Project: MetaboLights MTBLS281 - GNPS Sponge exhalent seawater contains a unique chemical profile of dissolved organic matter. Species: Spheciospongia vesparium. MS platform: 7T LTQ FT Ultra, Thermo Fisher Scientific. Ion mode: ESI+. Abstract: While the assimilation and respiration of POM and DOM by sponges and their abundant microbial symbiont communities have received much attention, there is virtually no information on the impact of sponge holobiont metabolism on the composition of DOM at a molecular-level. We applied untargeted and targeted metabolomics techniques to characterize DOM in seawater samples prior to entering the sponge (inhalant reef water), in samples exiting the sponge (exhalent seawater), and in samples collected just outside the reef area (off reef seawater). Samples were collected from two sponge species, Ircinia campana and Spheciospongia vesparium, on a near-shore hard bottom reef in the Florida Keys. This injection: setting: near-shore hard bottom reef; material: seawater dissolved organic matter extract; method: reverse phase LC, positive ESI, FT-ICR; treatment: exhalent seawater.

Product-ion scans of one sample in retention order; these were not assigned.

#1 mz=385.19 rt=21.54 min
(277.160,23)
(303.261,8)
(313.089,9)
(323.143,5)
(325.186,6)
(330.876,14)
(339.259,6)
(341.207,8)
(349.039,63)
(367.027,100)

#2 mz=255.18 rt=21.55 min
(95.019,8)
(135.162,9)
(139.012,4)
(147.194,10)
(149.164,7)
(151.149,52)
(161.212,6)
(165.147,5)
(177.173,6)
(181.117,8)
(185.043,10)
(195.057,11)
(199.089,12)
(203.187,12)
(205.120,48)
(209.116,7)
(213.082,14)
(219.136,16)
(224.919,4)
(227.100,12)
(237.059,100)
(238.135,10)

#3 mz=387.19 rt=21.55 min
(259.103,5)
(277.246,11)
(313.206,6)
(326.999,6)
(331.117,5)
(341.227,10)
(343.279,5)
(350.925,50)
(369.085,100)

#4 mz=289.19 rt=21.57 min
(169.116,5)
(205.121,6)
(215.117,4)
(217.204,14)
(229.229,10)
(231.189,4)
(235.189,36)
(243.151,8)
(244.043,5)
(245.175,7)
(247.275,10)
(253.071,45)
(260.985,4)
(271.075,100)
(272.078,11)

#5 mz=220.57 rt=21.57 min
(107.909,5)
(136.899,5)
(144.817,4)
(146.996,11)
(148.969,8)
(151.004,10)
(151.823,12)
(159.205,8)
(160.073,7)
(161.075,27)
(162.186,16)
(163.036,10)
(165.143,19)
(173.181,8)
(174.050,11)
(175.204,13)
(176.036,9)
(177.997,28)
(179.140,29)
(192.064,34)
(192.992,22)
(195.101,5)
(202.108,63)
(203.074,100)
(204.092,33)
(205.109,9)
(206.174,12)
(218.058,5)

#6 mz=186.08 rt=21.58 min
(125.973,29)
(127.009,7)
(130.022,6)
(144.100,26)
(158.072,7)
(168.027,100)

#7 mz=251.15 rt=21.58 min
(94.979,5)
(107.001,4)
(109.060,7)
(153.040,5)
(162.877,7)
(167.130,10)
(175.172,7)
(177.099,6)
(179.070,5)
(181.063,5)
(191.047,31)
(193.026,4)
(195.040,12)
(200.115,11)
(202.224,7)
(205.055,59)
(209.049,13)
(215.186,12)
(223.062,14)
(233.036,100)
(234.132,8)

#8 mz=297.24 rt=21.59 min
(189.110,5)
(196.914,4)
(211.062,6)
(215.264,6)
(223.119,7)
(225.070,8)
(227.197,4)
(232.899,9)
(237.152,15)
(239.157,6)
(241.071,9)
(251.119,15)
(255.115,9)
(261.037,19)
(269.084,13)
(279.139,100)
(280.002,10)

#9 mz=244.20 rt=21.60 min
(208.036,13)
(216.059,4)
(226.023,100)

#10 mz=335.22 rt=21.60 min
(189.117,6)
(207.033,6)
(219.272,5)
(260.967,5)
(271.144,5)
(289.131,13)
(291.064,7)
(299.295,13)
(305.056,4)
(307.254,8)
(317.055,100)
(318.068,8)

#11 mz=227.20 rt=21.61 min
(94.999,20)
(109.085,22)
(121.035,10)
(135.110,22)
(149.102,5)
(166.900,8)
(168.037,8)
(171.115,11)
(181.040,11)
(183.101,6)
(185.142,12)
(191.113,37)
(195.157,6)
(199.091,14)
(209.121,100)
(212.261,6)

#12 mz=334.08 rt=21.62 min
(272.072,1)
(277.101,1)
(287.135,1)
(288.013,2)
(289.158,1)
(290.099,1)
(298.094,1)
(306.021,1)
(315.123,4)
(316.145,5)
(317.172,1)
(334.075,100)

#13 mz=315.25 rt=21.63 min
(251.131,10)
(255.121,4)
(269.193,56)
(279.155,5)
(287.213,5)
(297.079,100)

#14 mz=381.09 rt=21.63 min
(179.205,7)
(188.968,7)
(235.118,9)
(253.089,4)
(275.064,4)
(279.004,26)
(291.243,6)
(292.998,5)
(306.981,15)
(309.111,24)
(317.090,11)
(321.179,6)
(323.110,6)
(335.200,13)
(345.124,12)
(348.879,7)
(361.836,5)
(362.442,14)
(362.949,100)

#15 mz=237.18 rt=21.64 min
(122.899,5)
(135.004,5)
(177.056,20)
(178.019,9)
(191.124,8)
(195.011,11)
(201.065,10)
(209.186,21)
(218.982,100)
(220.028,12)

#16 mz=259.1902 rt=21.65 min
(128.929,57)
(146.965,100)
(213.072,5)
(217.115,5)
(231.238,5)
(240.969,63)

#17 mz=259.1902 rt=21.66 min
(128.990,27)
(129.978,26)
(146.909,96)
(148.053,51)
(156.136,6)
(161.099,5)
(185.942,4)
(188.116,5)
(200.036,23)
(204.124,24)
(212.833,5)
(214.223,11)
(218.279,20)
(219.177,5)
(224.010,9)
(227.102,5)
(228.221,7)
(230.176,7)
(232.164,31)
(241.178,7)
(242.034,100)
(243.085,26)

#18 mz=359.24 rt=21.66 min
(216.998,5)
(227.151,4)
(245.114,4)
(259.050,4)
(295.070,4)
(298.867,9)
(305.080,5)
(313.372,10)
(314.264,5)
(315.190,6)
(316.331,4)
(323.260,13)
(327.287,7)
(341.066,100)
(342.140,15)

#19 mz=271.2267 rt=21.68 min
(173.048,5)
(197.131,4)
(199.228,4)
(201.091,4)
(225.001,4)
(229.165,5)
(235.160,20)
(239.176,8)
(243.099,7)
(253.092,100)
(254.157,8)

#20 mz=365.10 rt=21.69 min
(119.036,27)
(162.115,8)
(201.215,9)
(202.038,7)
(219.118,10)
(220.156,11)
(262.963,6)
(293.228,5)
(295.170,4)
(301.008,6)
(303.201,6)
(305.127,9)
(306.325,4)
(307.098,6)
(308.931,4)
(319.140,12)
(320.239,5)
(321.075,4)
(323.235,6)
(328.051,6)
(329.024,21)
(333.238,6)
(337.181,6)
(346.086,22)
(347.025,100)

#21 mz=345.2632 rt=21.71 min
(197.113,6)
(217.127,44)
(218.051,5)
(291.227,4)
(299.178,4)
(309.181,65)
(327.033,100)

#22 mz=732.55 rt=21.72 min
(323.287,13)
(386.116,12)
(437.984,25)
(476.701,5)
(478.114,9)
(486.552,28)
(568.232,14)
(612.318,13)
(626.919,18)
(652.362,13)
(668.542,41)
(683.472,21)
(686.037,10)
(687.911,11)
(689.111,13)
(695.539,12)
(713.871,68)
(714.424,100)
(715.256,17)
(726.365,20)

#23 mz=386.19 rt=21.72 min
(278.211,30)
(314.087,19)
(322.204,7)
(332.109,20)
(342.225,6)
(349.971,84)
(351.200,9)
(367.391,10)
(367.972,100)

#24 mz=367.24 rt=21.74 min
(221.095,5)
(277.058,5)
(285.002,4)
(294.304,4)
(297.146,4)
(307.161,6)
(309.276,5)
(311.324,6)
(313.042,7)
(321.178,16)
(331.178,14)
(334.925,5)
(348.205,11)
(349.044,100)
(350.101,22)

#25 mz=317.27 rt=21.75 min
(189.137,5)
(213.245,5)
(261.144,5)
(271.167,12)
(281.128,14)
(289.217,5)
(299.054,100)
(299.944,5)

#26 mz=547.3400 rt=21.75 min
(231.237,5)
(263.152,6)
(349.253,6)
(375.129,100)
(375.758,6)
(376.332,28)
(393.034,5)
(419.060,15)
(429.134,6)
(439.436,5)
(449.504,4)
(459.360,5)
(485.509,7)
(486.109,6)
(488.501,6)
(489.487,5)
(493.305,8)
(501.333,5)
(502.421,7)
(503.045,6)
(505.549,6)
(511.152,28)
(513.356,4)
(516.793,12)
(529.143,72)
(530.102,21)

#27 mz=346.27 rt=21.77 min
(217.057,5)
(218.135,32)
(226.107,4)
(292.134,6)
(300.290,5)
(309.722,5)
(310.229,92)
(318.119,4)
(328.050,100)
(329.352,5)

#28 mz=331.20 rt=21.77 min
(203.104,4)
(259.157,5)
(267.136,5)
(271.053,6)
(277.097,22)
(284.991,5)
(287.102,5)
(295.135,100)
(313.108,100)

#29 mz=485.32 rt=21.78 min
(167.017,5)
(202.956,6)
(205.253,7)
(271.234,6)
(283.211,8)
(300.896,7)
(319.114,5)
(343.152,4)
(350.917,4)
(357.117,13)
(380.350,5)
(381.333,11)
(403.165,16)
(431.254,11)
(439.170,8)
(441.380,12)
(449.218,61)
(453.154,4)
(456.943,6)
(467.154,100)
(468.087,13)

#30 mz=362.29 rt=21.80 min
(140.117,8)
(162.968,7)
(212.236,6)
(235.041,14)
(259.906,7)
(274.162,6)
(280.239,14)
(284.230,9)
(288.061,19)
(292.044,7)
(298.222,10)
(299.843,8)
(301.908,14)
(304.190,9)
(305.007,8)
(306.074,6)
(310.243,6)
(316.242,24)
(317.064,24)
(318.220,22)
(318.913,14)
(327.352,15)
(330.295,15)
(334.210,20)
(335.168,23)
(343.382,8)
(344.076,100)
(345.081,95)

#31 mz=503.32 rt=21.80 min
(243.072,4)
(263.305,4)
(266.900,5)
(275.328,8)
(304.914,4)
(331.245,82)
(339.244,4)
(358.077,8)
(373.222,6)
(375.231,14)
(376.171,9)
(392.313,4)
(415.286,6)
(416.135,5)
(417.445,4)
(419.240,7)
(426.272,5)
(438.448,11)
(441.316,5)
(443.521,20)
(456.911,10)
(460.052,10)
(461.033,7)
(467.032,18)
(474.883,6)
(475.513,5)
(485.140,100)
(485.981,19)

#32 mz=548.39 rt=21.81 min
(265.055,8)
(273.011,9)
(303.222,24)
(306.346,10)
(308.139,13)
(335.246,11)
(336.112,8)
(345.257,8)
(375.278,69)
(376.273,10)
(402.110,19)
(425.052,10)
(430.225,10)
(448.973,43)
(457.395,10)
(467.280,19)
(484.830,85)
(487.460,8)
(491.491,16)
(502.826,9)
(503.418,13)
(512.439,68)
(513.200,36)
(516.713,11)
(521.269,8)
(525.895,17)
(530.195,100)
(531.135,94)

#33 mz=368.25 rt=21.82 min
(121.151,6)
(150.125,5)
(187.084,10)
(191.124,5)
(197.247,4)
(201.168,4)
(205.207,5)
(223.185,7)
(229.230,5)
(241.006,6)
(252.151,6)
(278.312,18)
(290.197,12)
(294.229,5)
(305.220,5)
(311.172,6)
(314.329,6)
(322.174,7)
(323.109,24)
(325.236,7)
(331.198,17)
(332.101,18)
(337.404,4)
(349.056,43)
(350.144,100)
(351.056,32)
(352.094,6)

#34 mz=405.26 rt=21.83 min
(237.194,5)
(261.269,10)
(289.031,4)
(341.256,4)
(343.065,9)
(345.132,6)
(347.184,4)
(361.225,6)
(369.132,19)
(387.154,100)
(388.098,5)

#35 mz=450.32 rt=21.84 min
(188.815,7)
(245.249,5)
(277.228,9)
(305.379,6)
(323.303,7)
(325.234,6)
(331.286,7)
(337.271,19)
(347.124,10)
(361.171,6)
(368.202,13)
(377.331,6)
(379.368,6)
(387.151,14)
(390.383,8)
(391.444,6)
(393.261,7)
(404.216,31)
(405.186,32)
(406.054,10)
(406.981,13)
(414.234,10)
(415.072,19)
(418.205,17)
(423.106,9)
(431.260,19)
(432.163,100)
(433.151,44)

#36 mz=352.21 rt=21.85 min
(263.209,4)
(293.180,5)
(296.232,54)
(297.834,8)
(306.216,5)
(307.074,6)
(310.208,5)
(315.153,4)
(333.322,11)
(334.089,100)
(335.249,16)

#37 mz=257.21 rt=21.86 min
(197.145,5)
(215.074,6)
(221.174,17)
(229.064,10)
(239.105,100)
(240.045,7)

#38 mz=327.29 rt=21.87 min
(267.041,8)
(281.204,8)
(283.262,4)
(285.159,4)
(291.342,20)
(299.281,8)
(309.109,100)
(309.949,7)

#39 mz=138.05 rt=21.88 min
(68.894,8)
(95.076,13)
(95.895,100)
(109.928,35)
(119.933,34)
(120.999,20)

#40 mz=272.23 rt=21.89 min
(152.191,4)
(159.155,5)
(164.928,5)
(174.221,8)
(188.100,4)
(198.100,4)
(213.090,5)
(216.120,10)
(226.103,6)
(228.125,15)
(228.985,14)
(230.204,11)
(235.949,13)
(240.122,13)
(244.055,9)
(252.974,5)
(254.121,100)
(255.018,16)

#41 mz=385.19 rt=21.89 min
(258.061,4)
(274.914,5)
(277.227,24)
(285.003,6)
(307.179,4)
(313.111,13)
(325.162,9)
(331.184,15)
(339.153,9)
(341.265,7)
(349.026,60)
(366.351,5)
(367.026,100)

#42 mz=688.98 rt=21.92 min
(226.000,21)
(292.987,14)
(298.141,14)
(321.178,17)
(336.891,15)
(349.430,15)
(437.153,12)
(458.116,20)
(461.184,25)
(461.711,16)
(469.136,23)
(474.217,25)
(526.315,20)
(538.557,24)
(557.591,18)
(561.010,16)
(572.601,15)
(599.911,20)
(607.411,22)
(625.200,24)
(629.354,17)
(645.307,19)
(653.071,20)
(656.747,13)
(661.284,32)
(670.184,100)
(670.904,66)
(671.542,67)

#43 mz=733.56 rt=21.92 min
(260.917,8)
(275.231,17)
(339.836,9)
(361.280,9)
(409.177,22)
(413.214,18)
(453.341,10)
(467.450,15)
(476.714,18)
(477.581,13)
(506.929,22)
(511.285,9)
(515.467,19)
(529.403,11)
(565.565,12)
(588.146,20)
(590.233,21)
(592.978,31)
(605.256,18)
(606.091,56)
(616.164,13)
(653.409,15)
(669.505,22)
(696.788,10)
(697.398,84)
(698.191,19)
(715.252,100)
(715.999,27)

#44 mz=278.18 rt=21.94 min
(219.132,9)
(221.046,33)
(221.993,100)
(233.152,5)
(236.094,8)
(260.113,37)

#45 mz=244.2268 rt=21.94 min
(99.883,9)
(128.137,5)
(130.113,74)
(156.044,100)
(185.138,9)
(199.011,7)
(199.849,5)
(201.217,4)
(203.047,5)
(212.094,5)
(216.137,11)
(226.031,82)
(227.149,4)

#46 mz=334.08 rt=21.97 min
(272.191,22)
(287.988,30)
(289.351,11)
(297.990,10)
(306.191,24)
(315.045,54)
(316.107,100)

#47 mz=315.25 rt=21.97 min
(187.076,100)
(227.124,6)
(241.143,6)
(255.139,4)
(259.104,5)
(269.050,31)
(269.884,7)
(279.236,13)
(287.066,6)
(297.044,97)
(315.250,14)

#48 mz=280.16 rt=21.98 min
(148.978,26)
(150.055,32)
(166.964,100)
(167.901,85)
(234.161,7)
(262.150,26)
(263.144,5)

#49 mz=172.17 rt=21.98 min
(89.040,5)
(90.052,7)
(116.063,37)
(130.035,100)
(130.869,7)
(144.005,4)
(154.168,14)

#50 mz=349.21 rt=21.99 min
(277.196,13)
(295.106,20)
(313.131,9)
(330.996,100)

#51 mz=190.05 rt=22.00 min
(144.137,5)
(147.015,6)
(148.129,12)
(148.977,100)
(154.104,7)
(162.018,16)
(172.004,32)
(173.120,7)
